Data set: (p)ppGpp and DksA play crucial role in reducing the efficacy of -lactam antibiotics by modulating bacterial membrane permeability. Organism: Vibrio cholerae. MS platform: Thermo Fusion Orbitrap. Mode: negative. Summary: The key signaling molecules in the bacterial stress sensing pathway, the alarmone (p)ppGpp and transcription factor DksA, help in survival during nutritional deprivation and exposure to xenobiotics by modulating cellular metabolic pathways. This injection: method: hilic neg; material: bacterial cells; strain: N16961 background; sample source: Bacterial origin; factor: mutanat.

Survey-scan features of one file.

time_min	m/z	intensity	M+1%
6.47	158.0821	5.6e3	-
6.47	602.6803	5.4e3	-
6.47	410.8201	5.2e3	-
6.47	197.9211	5.1e3	-
6.49	92.9278	2.7e4	-
6.49	308.8326	2.3e4	-
6.49	94.9249	2.1e4	-
6.49	268.8794	1.4e4	-
6.49	540.7452	1.2e4	-
6.49	464.7498	1.1e4	-
6.49	518.6980	1.1e4	-
6.49	130.9571	1.1e4	-
6.49	194.9058	1.1e4	-
6.49	516.7007	1.0e4	-
6.49	318.1309	9.6e3	-
6.49	156.9252	9.2e3	-
6.49	244.8349	7.9e3	-
6.49	246.8320	7.2e3	-
6.49	92.0252	6.3e3	-
6.49	342.8120	5.6e3	-
6.49	127.0399	5.4e3	-
6.49	662.6833	5.3e3	-
6.49	554.6567	5.3e3	-
6.49	546.7531	4.8e3	-
6.49	298.9318	4.8e3	-
6.49	352.9971	4.7e3	-
6.52	380.7678	2.2e4	-
6.52	444.7656	1.8e4	-
6.52	382.7651	1.7e4	-
6.52	364.7938	1.4e4	-
6.52	178.8404	1.1e4	-
6.52	276.9499	1.0e4	-
6.52	478.7448	9.3e3	-
6.52	500.7267	9.2e3	-
6.52	185.0819	6.7e3	-
6.52	502.7242	6.5e3	-
6.52	110.0246	6.5e3	-
6.52	404.7470	6.3e3	-
6.52	473.2183	5.6e3	-
6.52	112.0402	5.2e3	-
6.52	270.8768	5.2e3	-
6.52	438.7264	5.2e3	-
6.55	404.8123	2.9e4	-
6.55	290.8613	2.7e4	-
6.55	142.0201	2.5e4	-
6.55	412.8828	1.6e4	-
6.55	406.8098	1.5e4	-
6.55	366.7912	1.2e4	-
6.55	418.7238	1.0e4	-
6.55	462.7710	9.2e3	-
6.55	435.2697	9.0e3	-
6.55	420.7212	8.0e3	-
6.55	118.9181	7.0e3	-
6.55	540.6800	6.5e3	-
6.55	372.8644	6.4e3	-
6.55	387.2754	6.3e3	-
6.55	440.7236	5.9e3	-
6.55	285.1822	5.5e3	-
6.55	368.8539	5.3e3	-
6.55	132.9541	5.0e3	-
6.55	380.8895	4.7e3	-
6.58	134.8945	4.8e4	-
6.58	260.1618	2.1e4	-
6.58	344.7912	1.6e4	-
6.58	278.1643	1.6e4	-
6.58	277.1519	1.6e4	-
6.58	282.7908	1.3e4	-
6.58	266.8169	1.1e4	-
6.58	390.8359	9.9e3	-
6.58	428.7916	9.2e3	-
6.58	284.7880	9.1e3	-
6.58	456.6978	8.6e3	-
6.58	78.9187	7.9e3	-
6.58	294.0825	7.7e3	-
6.58	384.7627	7.3e3	-
6.58	251.1300	5.8e3	-
6.58	274.8874	5.5e3	-
6.58	119.9468	5.4e3	-
6.58	292.8196	5.1e3	-
6.58	676.6781	4.9e3	-
6.58	528.8319	4.8e3	-
6.61	388.8384	1.8e4	-
6.61	159.9652	1.3e4	-
6.61	480.7424	1.2e4	-
6.61	328.8173	1.1e4	-
6.61	292.8586	1.0e4	-
6.61	504.7869	9.8e3	-
6.61	80.9166	9.6e3	-
6.61	390.9009	9.1e3	-
6.61	430.8548	8.8e3	-
6.61	199.1340	8.3e3	-
6.61	488.8131	8.3e3	-
6.61	366.8564	7.9e3	-
6.61	268.8141	7.6e3	-
6.61	191.1077	7.2e3	-
6.61	464.7683	7.0e3	-
6.61	576.7222	6.9e3	-
6.61	102.9566	6.8e3	-
6.61	164.0210	5.2e3	-
6.61	658.7252	4.7e3	-
6.64	159.1025	6.7e3	-
6.64	602.7641	6.7e3	-
6.64	258.0385	6.4e3	-
6.64	578.7195	6.4e3	-
6.64	660.7044	5.8e3	-
6.64	346.9283	4.9e3	-
6.64	538.7010	4.8e3	-
6.64	300.8900	4.6e3	-
6.67	341.1091	1.7e4	-
6.67	486.8155	1.0e4	-
6.67	375.2485	8.0e3	-
6.67	396.9089	5.3e3	-
6.67	123.0086	5.2e3	-
6.67	135.0311	4.9e3	-
6.67	136.8628	4.7e3	-
6.70	539.1388	2.9e4	-
6.70	502.7895	1.5e4	-
6.70	661.1599	9.0e3	-
6.70	326.1108	5.0e3	-
6.73	169.8771	1.8e4	-
6.73	666.1101	9.7e3	-
6.73	586.7905	8.8e3	-
6.73	215.0099	7.0e3	-
6.73	95.0249	7.0e3	-
6.73	344.8488	5.3e3	-
6.73	99.9256	5.2e3	-
6.76	110.8988	4.7e4	-
6.76	167.8775	1.8e4	-
6.76	135.9208	1.2e4	-
6.76	330.8146	7.0e3	-
6.76	113.0606	6.0e3	-
6.76	171.8742	5.9e3	-
6.76	470.8415	4.8e3	-
6.76	358.7208	4.5e3	-
6.79	584.7926	9.4e3	-
6.79	248.9734	9.1e3	-
6.79	310.8513	8.7e3	-
6.79	402.7497	6.9e3	-
6.79	466.8702	6.0e3	-
6.79	281.0910	5.4e3	-
6.79	173.0818	5.3e3	-
6.79	241.1811	5.2e3	-
6.79	169.0869	5.1e3	-
6.79	183.1026	4.7e3	-
6.82	171.1026	2.9e4	-
6.82	354.8594	1.1e4	-
6.82	124.0402	1.0e4	-
6.82	494.8860	5.6e3	-
6.82	562.7453	5.5e3	-
6.82	177.0920	5.4e3	-
6.82	232.8374	5.4e3	-
6.82	532.8422	4.8e3	-
6.85	273.0319	1.2e4	-
6.85	143.9155	8.8e3	-
6.85	248.8115	8.4e3	-
6.85	112.8959	7.9e3	-
6.85	213.1496	6.7e3	-
6.85	414.8412	5.7e3	-
6.85	251.0709	5.2e3	-
6.85	162.9398	5.1e3	-
6.85	228.0045	4.8e3	-
6.88	118.9694	2.3e4	-
6.88	254.8848	1.6e4	-
6.88	510.8599	9.9e3	-
6.88	180.8400	9.8e3	-
6.88	368.8931	8.1e3	-
6.88	360.8227	5.6e3	-
6.88	265.1481	5.5e3	-
6.88	660.7231	5.3e3	-
6.88	312.1722	5.1e3	-
6.88	267.1968	4.8e3	-
6.91	725.2362	3.5e4	-
6.91	189.0880	2.5e4	-
6.91	701.1917	1.9e4	-
6.91	270.9161	1.1e4	-
6.91	608.8373	8.3e3	-
6.91	256.8820	7.2e3	-
6.91	262.8456	6.8e3	-
6.91	560.7479	6.4e3	-
6.91	624.7461	6.0e3	-
6.91	167.9832	5.6e3	-
6.94	174.9924	1.6e4	-
6.94	230.8402	8.8e3	-
6.94	223.0200	6.3e3	-
6.94	143.9913	6.2e3	-
6.94	213.1860	5.7e3	-
6.94	390.2945	5.6e3	-
6.94	262.9553	5.4e3	-
6.94	346.8459	5.1e3	-
6.94	246.8717	4.9e3	-
6.94	343.9951	4.9e3	-
6.94	202.0263	4.7e3	-
6.94	121.0391	4.7e3	-
6.94	132.0201	4.6e3	-
6.97	157.0869	3.0e4	-
6.97	176.8433	1.6e4	-
6.97	178.8429	1.5e4	-
6.97	158.9116	7.7e3	-
6.97	524.7722	7.5e3	-
6.97	526.7690	6.7e3	-
